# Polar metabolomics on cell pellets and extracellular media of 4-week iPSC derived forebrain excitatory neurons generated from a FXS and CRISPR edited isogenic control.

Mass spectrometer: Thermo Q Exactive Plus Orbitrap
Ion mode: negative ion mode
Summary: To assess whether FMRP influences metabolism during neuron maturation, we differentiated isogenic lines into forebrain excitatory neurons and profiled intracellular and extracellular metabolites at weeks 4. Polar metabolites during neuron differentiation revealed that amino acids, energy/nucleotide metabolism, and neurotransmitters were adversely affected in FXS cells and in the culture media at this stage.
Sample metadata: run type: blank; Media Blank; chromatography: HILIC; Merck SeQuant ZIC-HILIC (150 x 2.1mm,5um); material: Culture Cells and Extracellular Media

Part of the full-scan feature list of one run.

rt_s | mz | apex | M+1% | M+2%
4 | 106.040 | 5.2e7 | - | -
4 | 107.035 | 2.1e7 | 5 | -
4 | 83.024 | 1.4e7 | 3 | -
5 | 132.056 | 1.1e7 | - | -
5 | 91.029 | 8.2e6 | 5 | -
5 | 134.035 | 4.9e6 | 9 | -
5 | 105.045 | 4.6e6 | - | -
5 | 171.067 | 3.9e6 | - | -
5 | 136.051 | 3.6e6 | - | -
5 | 123.055 | 3.5e6 | - | -
5 | 150.066 | 3.4e6 | - | -
5 | 121.051 | 3.1e6 | 9 | -
5 | 82.040 | 2.8e6 | - | -
5 | 163.062 | 2.6e6 | - | -
5 | 99.019 | 2.3e6 | - | -
5 | 86.023 | 2.2e6 | - | -
5 | 146.071 | 1.9e6 | - | -
5 | 114.019 | 1.9e6 | - | -
5 | 138.066 | 1.8e6 | - | -
5 | 173.082 | 1.7e6 | - | -
5 | 111.055 | 1.6e6 | - | -
5 | 137.035 | 1.5e6 | - | -
5 | 125.035 | 1.4e6 | - | -
5 | 134.071 | 1.2e6 | - | -
14 | 106.040 | 4.7e7 | - | -
14 | 109.040 | 1.2e7 | 5 | -
14 | 145.051 | 9.0e6 | - | -
14 | 131.035 | 5.1e6 | 7 | 23
14 | 92.024 | 4.3e6 | 5 | 13
14 | 118.040 | 4.3e6 | - | -
14 | 157.051 | 4.1e6 | 8 | -
14 | 148.051 | 4.0e6 | - | -
14 | 130.040 | 4.0e6 | 7 | 9
14 | 122.035 | 3.2e6 | - | -
14 | 107.024 | 3.1e6 | - | -
14 | 124.051 | 3.0e6 | 5 | -
14 | 159.067 | 2.9e6 | - | -
14 | 147.067 | 2.4e6 | - | -
14 | 186.078 | 2.3e6 | 13 | 9
14 | 99.019 | 2.2e6 | - | -
